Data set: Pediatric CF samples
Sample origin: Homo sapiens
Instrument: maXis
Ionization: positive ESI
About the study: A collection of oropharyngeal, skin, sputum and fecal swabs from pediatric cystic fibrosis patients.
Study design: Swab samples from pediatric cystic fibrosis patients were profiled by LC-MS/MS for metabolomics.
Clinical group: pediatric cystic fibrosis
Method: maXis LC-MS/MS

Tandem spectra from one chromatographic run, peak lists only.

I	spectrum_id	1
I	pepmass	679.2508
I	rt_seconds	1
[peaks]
• 337.1042 — 47;
• 338.1116 — 12;
• 365.1353 — 100;
• 366.1369 — 26;
• 367.1333 — 4

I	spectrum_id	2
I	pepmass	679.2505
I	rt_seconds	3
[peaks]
• 337.1039 — 51;
• 338.1050 — 11;
• 365.1355 — 100;
• 366.1394 — 27

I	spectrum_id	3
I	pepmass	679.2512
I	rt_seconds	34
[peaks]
• 337.1034 — 62;
• 338.1092 — 9;
• 365.1359 — 100;
• 366.1387 — 21

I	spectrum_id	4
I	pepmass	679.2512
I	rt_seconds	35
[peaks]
• 337.1038 — 49;
• 338.1066 — 9;
• 365.1352 — 100;
• 366.1398 — 18

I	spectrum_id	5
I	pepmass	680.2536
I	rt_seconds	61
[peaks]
• 337.1033 — 50;
• 338.1015 — 8;
• 365.1348 — 100;
• 366.1375 — 22

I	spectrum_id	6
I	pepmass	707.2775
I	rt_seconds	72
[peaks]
• 181.0887 — 5;
• 220.9299 — 6;
• 239.2426 — 7;
• 243.0948 — 4;
• 312.8214 — 5;
• 337.1063 — 12;
• 365.1337 — 100;
• 366.1346 — 27;
• 412.8701 — 5;
• 449.0569 — 7;
• 462.8460 — 4;
• 509.9834 — 5;
• 516.7703 — 4;
• 523.0191 — 5;
• 528.8078 — 4;
• 544.9806 — 5;
• 572.8458 — 5;
• 678.7275 — 6

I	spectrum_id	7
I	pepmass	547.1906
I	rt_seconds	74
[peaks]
• 131.9737 — 6;
• 145.0266 — 7;
• 173.0490 — 7;
• 214.0272 — 5;
• 233.0445 — 5;
• 233.0791 — 42;
• 235.0807 — 6;
• 304.9159 — 6;
• 318.8548 — 6;
• 337.1038 — 100;
• 338.1050 — 27;
• 339.1007 — 9;
• 363.3132 — 6;
• 369.8672 — 6;
• 383.0991 — 5;
• 459.9233 — 6;
• 467.4453 — 6

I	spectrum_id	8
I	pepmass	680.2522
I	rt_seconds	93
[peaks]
• 337.1040 — 56;
• 338.1078 — 14;
• 365.1345 — 100;
• 366.1384 — 15;
• 367.1378 — 4

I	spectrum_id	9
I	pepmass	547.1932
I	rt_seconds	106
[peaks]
• 217.0284 — 4;
• 233.0740 — 14;
• 268.9463 — 6;
• 293.1361 — 6;
• 305.0880 — 5;
• 337.1026 — 100;
• 338.1032 — 14;
• 339.0970 — 8;
• 365.1795 — 5;
• 371.0805 — 4;
• 373.0260 — 7;
• 399.0749 — 5;
• 402.0987 — 5;
• 412.3274 — 7;
• 434.8381 — 4;
• 505.2921 — 5

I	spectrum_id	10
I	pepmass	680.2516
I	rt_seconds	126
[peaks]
• 337.1026 — 47;
• 338.1090 — 18;
• 365.1342 — 100;
• 366.1373 — 22

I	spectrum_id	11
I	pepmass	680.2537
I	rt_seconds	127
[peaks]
• 337.1039 — 42;
• 338.1075 — 10;
• 365.1336 — 100;
• 366.1388 — 19;
• 367.1360 — 5

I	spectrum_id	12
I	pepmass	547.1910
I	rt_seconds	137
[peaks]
• 150.0616 — 6;
• 227.0356 — 4;
• 233.0728 — 17;
• 234.0846 — 6;
• 235.1043 — 7;
• 238.9575 — 5;
• 263.9654 — 4;
• 316.8340 — 5;
• 337.1029 — 100;
• 338.1071 — 13;
• 339.1036 — 6;
• 372.0884 — 4;
• 383.9644 — 6;
• 508.1493 — 5

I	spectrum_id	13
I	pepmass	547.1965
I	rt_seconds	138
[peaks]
• 212.9332 — 7;
• 233.0778 — 14;
• 274.8849 — 6;
• 316.9455 — 6;
• 322.1459 — 5;
• 322.9602 — 5;
• 337.0634 — 7;
• 337.1049 — 100;
• 337.1494 — 6;
• 338.1044 — 38;
• 349.0198 — 6;
• 367.1800 — 6;
• 407.0493 — 6;
• 427.0444 — 5;
• 439.0008 — 5;
• 466.8063 — 5;
• 487.3303 — 5;
• 504.9834 — 6

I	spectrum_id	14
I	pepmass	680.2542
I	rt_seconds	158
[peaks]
• 337.1028 — 44;
• 338.1070 — 9;
• 365.1348 — 100;
• 366.1377 — 20

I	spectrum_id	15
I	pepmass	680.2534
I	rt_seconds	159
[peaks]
• 337.1036 — 47;
• 338.1076 — 9;
• 365.1342 — 100;
• 366.1372 — 25

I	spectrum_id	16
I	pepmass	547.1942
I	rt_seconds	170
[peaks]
• 170.9726 — 4;
• 213.1080 — 5;
• 233.0777 — 11;
• 233.1940 — 4;
• 273.0654 — 4;
• 309.0383 — 5;
• 328.9807 — 4;
• 334.0361 — 3;
• 336.8635 — 3;
• 337.1031 — 100;
• 338.1048 — 13;
• 339.1058 — 4;
• 365.1366 — 5;
• 388.1514 — 3;
• 393.0424 — 3;
• 448.4310 — 4;
• 478.5617 — 3;
• 480.2256 — 4

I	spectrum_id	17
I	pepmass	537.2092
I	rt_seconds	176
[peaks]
• 173.0534 — 9;
• 225.1106 — 15;
• 243.0484 — 10;
• 299.1655 — 8;
• 303.1105 — 10;
• 322.0558 — 8;
• 328.0956 — 9;
• 333.0528 — 7;
• 337.1027 — 100;
• 338.1104 — 20;
• 353.9351 — 9;
• 357.0999 — 9;
• 365.1326 — 29;
• 380.8316 — 11;
• 382.1959 — 10;
• 503.1203 — 8;
• 516.2164 — 10;
• 521.2231 — 7

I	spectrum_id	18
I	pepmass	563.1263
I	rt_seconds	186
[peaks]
• 147.0794 — 4;
• 149.0786 — 5;
• 177.1180 — 6;
• 194.0876 — 5;
• 203.0246 — 4;
• 237.1266 — 4;
• 241.0340 — 4;
• 251.1248 — 100;
• 252.1313 — 10;
• 259.0529 — 5;
• 283.0707 — 4;
• 283.1260 — 4;
• 319.1227 — 5;
• 337.1020 — 19;
• 362.0893 — 5;
• 365.1330 — 23;
• 367.1140 — 5;
• 560.2501 — 5

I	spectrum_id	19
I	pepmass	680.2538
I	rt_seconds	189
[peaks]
• 337.1042 — 45;
• 338.1084 — 8;
• 365.1340 — 100;
• 366.1394 — 20

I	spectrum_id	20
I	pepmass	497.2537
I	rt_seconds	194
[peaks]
• 127.0417 — 6;
• 149.0637 — 16;
• 185.0784 — 6;
• 202.0504 — 6;
• 218.0991 — 6;
• 229.1147 — 6;
• 283.0945 — 7;
• 337.1023 — 20;
• 342.1287 — 7;
• 348.0973 — 9;
• 377.9794 — 6;
• 437.2307 — 13;
• 479.2416 — 48;
• 480.2574 — 7;
• 480.2898 — 7;
• 481.2699 — 8;
• 495.2507 — 8;
• 497.2553 — 100

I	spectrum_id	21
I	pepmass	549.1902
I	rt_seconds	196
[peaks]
• 89.0596 — 4;
• 167.0770 — 5;
• 168.0717 — 4;
• 177.0029 — 6;
• 187.0549 — 5;
• 194.1057 — 5;
• 208.1051 — 5;
• 209.1142 — 4;
• 233.0745 — 11;
• 265.0267 — 4;
• 267.1547 — 8;
• 337.1031 — 100;
• 338.1117 — 17;
• 365.1379 — 40;
• 371.9525 — 6;
• 389.9563 — 7;
• 432.2120 — 4;
• 549.1945 — 6

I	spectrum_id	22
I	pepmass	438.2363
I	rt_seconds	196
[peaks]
• 115.0719 — 57;
• 119.0538 — 56;
• 147.0486 — 64;
• 175.0824 — 59;
• 194.9245 — 54;
• 207.9398 — 90;
• 210.9795 — 53;
• 233.0432 — 52;
• 265.0836 — 68;
• 273.1028 — 67;
• 299.1226 — 54;
• 308.0783 — 73;
• 344.1205 — 58;
• 346.8529 — 59;
• 369.1624 — 56;
• 391.1913 — 77;
• 436.2255 — 55;
• 438.2320 — 100

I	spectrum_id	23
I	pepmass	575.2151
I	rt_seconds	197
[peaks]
• 181.0492 — 30;
• 207.0994 — 11;
• 235.0941 — 16;
• 243.1021 — 14;
• 260.1510 — 11;
• 261.1044 — 23;
• 263.0836 — 12;
• 281.1416 — 11;
• 289.1125 — 11;
• 337.1027 — 100;
• 338.1070 — 27;
• 361.0818 — 11;
• 365.1362 — 67;
• 366.1395 — 27;
• 446.0928 — 11;
• 500.7483 — 10;
• 573.2894 — 10;
• 575.2217 — 22

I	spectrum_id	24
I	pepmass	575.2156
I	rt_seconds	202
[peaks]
• 140.0536 — 8;
• 176.0032 — 10;
• 180.0726 — 11;
• 207.0912 — 8;
• 231.1037 — 9;
• 233.0819 — 16;
• 249.1111 — 13;
• 263.1037 — 8;
• 265.1404 — 16;
• 287.0603 — 11;
• 337.0238 — 7;
• 337.1056 — 100;
• 337.1603 — 9;
• 338.1060 — 11;
• 365.1315 — 69;
• 366.1374 — 14;
• 389.0334 — 8;
• 575.2119 — 50

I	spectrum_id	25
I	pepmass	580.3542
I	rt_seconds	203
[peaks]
• 89.0619 — 6;
• 113.0565 — 6;
• 133.0835 — 11;
• 207.0975 — 9;
• 209.1065 — 7;
• 229.0161 — 9;
• 265.1414 — 32;
• 267.1547 — 65;
• 268.1196 — 7;
• 282.0958 — 7;
• 325.1522 — 6;
• 337.1010 — 100;
• 338.1067 — 26;
• 339.1053 — 12;
• 345.0857 — 8;
• 365.1415 — 7;
• 367.1335 — 7;
• 367.1779 — 6

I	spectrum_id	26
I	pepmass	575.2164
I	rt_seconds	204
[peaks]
• 107.0537 — 9;
• 109.0686 — 10;
• 149.0422 — 10;
• 149.0599 — 12;
• 181.0474 — 12;
• 197.1181 — 11;
• 203.0556 — 9;
• 219.1015 — 9;
• 261.1069 — 13;
• 262.1060 — 9;
• 265.1405 — 30;
• 267.1580 — 9;
• 337.1018 — 92;
• 338.1090 — 14;
• 365.0905 — 12;
• 365.1360 — 100;
• 366.1425 — 20;
• 559.3124 — 9

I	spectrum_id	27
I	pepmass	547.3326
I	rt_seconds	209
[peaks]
• 89.0568 — 8;
• 105.0348 — 4;
• 133.0856 — 6;
• 139.0439 — 4;
• 177.1097 — 6;
• 182.0882 — 5;
• 233.0773 — 17;
• 234.0739 — 4;
• 236.1834 — 5;
• 267.1470 — 6;
• 268.1610 — 5;
• 275.0863 — 6;
• 291.0411 — 5;
• 337.1028 — 100;
• 338.1072 — 26;
• 359.0577 — 4;
• 365.1306 — 7;
• 545.2033 — 5

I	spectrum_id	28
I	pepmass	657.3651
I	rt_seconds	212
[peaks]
• 132.0744 — 7;
• 138.0616 — 7;
• 183.1016 — 6;
• 295.1526 — 9;
• 318.1349 — 7;
• 337.0989 — 21;
• 338.1024 — 11;
• 339.1075 — 11;
• 351.1581 — 6;
• 354.1354 — 7;
• 366.1421 — 7;
• 409.1688 — 6;
• 416.9336 — 7;
• 515.1987 — 7;
• 546.0474 — 7;
• 546.1608 — 5;
• 643.3060 — 7;
• 657.3667 — 100

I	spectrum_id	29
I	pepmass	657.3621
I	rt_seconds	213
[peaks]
• 183.1094 — 5;
• 201.0546 — 5;
• 249.1143 — 6;
• 256.0901 — 4;
• 313.1841 — 7;
• 325.0671 — 5;
• 337.0994 — 10;
• 339.1218 — 8;
• 340.1183 — 5;
• 341.1886 — 6;
• 343.1690 — 4;
• 350.0504 — 4;
• 355.0934 — 4;
• 358.2763 — 5;
• 515.1967 — 5;
• 613.3622 — 5;
• 655.3454 — 7;
• 657.3621 — 100

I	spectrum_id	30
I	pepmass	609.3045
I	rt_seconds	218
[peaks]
• 267.1562 — 100;
• 268.1598 — 11;
• 365.1339 — 10;
• 366.1393 — 6
